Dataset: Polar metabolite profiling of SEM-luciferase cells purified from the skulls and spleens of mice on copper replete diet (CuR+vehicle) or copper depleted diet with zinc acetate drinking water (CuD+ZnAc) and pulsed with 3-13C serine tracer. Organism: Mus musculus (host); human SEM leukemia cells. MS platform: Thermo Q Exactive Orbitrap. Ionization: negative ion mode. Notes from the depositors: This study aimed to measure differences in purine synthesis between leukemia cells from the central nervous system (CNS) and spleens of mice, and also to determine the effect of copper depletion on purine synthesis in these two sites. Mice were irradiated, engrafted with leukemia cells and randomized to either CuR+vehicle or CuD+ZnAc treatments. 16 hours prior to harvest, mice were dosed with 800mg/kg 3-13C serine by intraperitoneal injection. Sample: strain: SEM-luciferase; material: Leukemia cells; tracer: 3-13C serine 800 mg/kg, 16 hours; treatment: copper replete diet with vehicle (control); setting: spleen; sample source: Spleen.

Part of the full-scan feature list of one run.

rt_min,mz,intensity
11.10,461.904,2.7e5
11.10,337.042,2.5e5
11.10,226.997,1.9e5
11.10,187.062,1.9e5
11.10,195.030,1.8e5
11.10,391.090,1.7e5
11.10,116.007,1.3e5
11.10,201.982,1.2e5
11.10,365.055,1.1e5
11.12,108.992,1.1e6
11.12,322.045,9.0e5
11.12,153.991,5.6e5
11.12,270.992,4.5e5
11.12,189.041,2.4e5
11.12,269.040,1.7e5
11.12,211.025,1.7e5
11.12,160.026,1.6e5
11.12,154.011,1.5e5
11.14,335.044,3.3e5
11.14,189.504,3.1e5
11.14,257.031,2.6e5
11.14,157.087,1.4e5
11.14,213.078,1.4e5
11.14,199.025,1.3e5
11.16,154.003,5.9e5
11.16,477.071,5.5e5
11.16,410.103,2.5e5
11.16,125.036,1.8e5
11.16,260.993,1.6e5
11.18,205.036,1.1e6
11.18,279.036,9.5e5
11.18,327.181,2.4e5
11.18,203.057,2.2e5
11.18,289.068,1.9e5
11.18,201.077,1.6e5
11.18,176.936,1.6e5
11.18,221.155,1.5e5
11.18,93.035,1.1e5
11.20,133.015,3.0e6
11.20,312.008,9.4e5
11.20,390.983,8.2e5
11.20,193.036,5.4e5
11.20,237.125,1.4e5
11.22,305.052,1.1e6
11.22,294.180,3.0e5
11.22,159.067,2.2e5
11.22,200.998,1.8e5
11.22,194.047,1.7e5
11.22,100.004,1.6e5
11.22,99.020,1.1e5
11.24,929.303,2.1e5
11.26,427.055,1.0e6
11.26,393.049,7.3e5
11.26,140.981,2.9e5
11.26,337.331,2.1e5
11.26,426.058,1.7e5
11.26,168.031,1.5e5
11.26,269.132,1.1e5
11.28,100.988,6.0e5
11.28,304.997,5.4e5
11.28,349.042,1.9e5
11.28,143.072,1.2e5
11.30,99.009,1.9e6
11.30,197.996,1.3e6
11.30,236.024,6.2e5
11.30,175.034,3.5e5
11.30,380.051,2.7e5
11.30,87.020,2.1e5
11.30,283.068,2.0e5
11.30,389.986,1.9e5
11.30,211.002,1.5e5
11.30,127.052,1.2e5
11.32,371.539,2.5e6
11.32,409.100,1.3e6
11.32,365.018,5.0e5
11.32,321.010,4.6e5
11.32,617.956,3.8e5
11.32,144.997,1.8e5
11.32,304.000,1.7e5
11.33,744.088,1.9e6
11.33,381.049,8.2e5
11.33,88.985,6.5e5
11.33,200.953,5.2e5
11.33,272.010,4.4e5
11.33,88.965,2.2e5
11.33,441.051,2.0e5
11.33,165.032,1.7e5
11.33,930.306,1.4e5
11.33,215.020,1.3e5
11.35,306.016,1.8e6
11.35,391.053,7.9e5
11.35,281.016,7.9e5
11.35,202.942,5.0e5
11.35,263.022,4.3e5
11.35,245.012,4.0e5
11.35,291.017,3.5e5
11.35,322.972,3.0e5
11.35,233.011,2.6e5
11.35,131.999,1.9e5
11.35,156.013,1.9e5
11.35,201.022,1.8e5
11.35,154.948,1.7e5
11.35,124.998,1.4e5
11.35,238.977,1.4e5
11.37,128.968,2.0e6
11.37,298.918,1.3e6
11.37,200.966,1.2e6
11.37,245.031,8.8e5
11.37,290.948,6.9e5
11.37,221.939,4.1e5
11.37,263.005,3.8e5
11.37,254.982,3.4e5
11.37,333.020,2.5e5
11.37,510.958,2.4e5
11.37,208.938,2.1e5
11.37,150.963,1.7e5
11.37,101.061,1.5e5
11.37,340.983,1.4e5
11.37,185.082,1.4e5
11.37,228.921,1.3e5
11.37,505.084,1.2e5
11.39,210.973,3.3e6
11.39,148.955,2.7e6
11.39,273.007,1.9e6
11.39,110.970,1.8e6
11.39,265.021,1.8e6
11.39,289.002,1.6e6
11.39,132.995,7.3e5
11.39,204.980,7.1e5
11.39,186.965,6.1e5
11.39,288.005,4.8e5
11.39,261.006,2.7e5
11.39,399.060,2.4e5
11.39,116.072,2.0e5
11.39,269.943,2.0e5
11.39,126.944,1.7e5
11.39,149.955,1.7e5
11.39,312.943,1.5e5
11.39,212.969,1.4e5
11.39,81.046,1.3e5
11.39,192.962,1.3e5
11.41,588.077,2.0e6
11.41,288.950,1.9e6
11.41,201.041,1.3e6
11.41,215.057,1.0e6
11.41,270.940,8.4e5
11.41,209.976,7.8e5
11.41,155.035,3.9e5
11.41,465.983,2.7e5
11.41,197.914,2.7e5
11.41,88.992,2.6e5
11.41,211.972,2.4e5
11.41,89.011,2.3e5
11.41,143.035,2.3e5
11.41,251.078,1.9e5
11.41,173.082,1.8e5
11.41,208.947,1.7e5
11.41,94.030,1.5e5
11.41,155.989,1.5e5
11.41,178.984,1.4e5
11.41,110.036,1.3e5
11.41,384.990,1.1e5
11.43,88.991,7.0e5
11.43,287.954,5.3e5
11.43,335.063,4.0e5
11.43,289.950,3.3e5
11.43,235.010,2.1e5
11.45,153.990,7.0e5
11.45,203.020,6.5e5
11.45,293.535,6.4e5
11.45,201.136,2.8e5
11.45,198.955,2.7e5
11.45,235.027,2.5e5
11.45,503.055,2.1e5
11.45,171.103,2.0e5
11.45,487.952,1.9e5
11.45,214.000,1.6e5
11.45,290.033,1.1e5
11.45,123.015,1.1e5
11.47,78.959,1.8e6
11.47,303.037,8.5e5
11.47,243.473,3.0e5
11.47,425.095,2.1e5
11.47,366.928,2.0e5
11.47,189.041,1.7e5
11.47,134.018,1.5e5
11.47,565.050,1.5e5
11.47,112.004,1.5e5
11.47,309.047,1.5e5
11.49,110.991,2.8e6
11.49,175.017,3.5e5
11.49,411.049,2.9e5
11.49,306.068,2.6e5
11.49,138.971,2.5e5
11.49,275.089,2.5e5
11.49,224.057,2.4e5
11.49,213.078,1.7e5
11.51,305.069,3.2e6
11.51,153.992,1.4e6
11.51,359.003,4.5e5
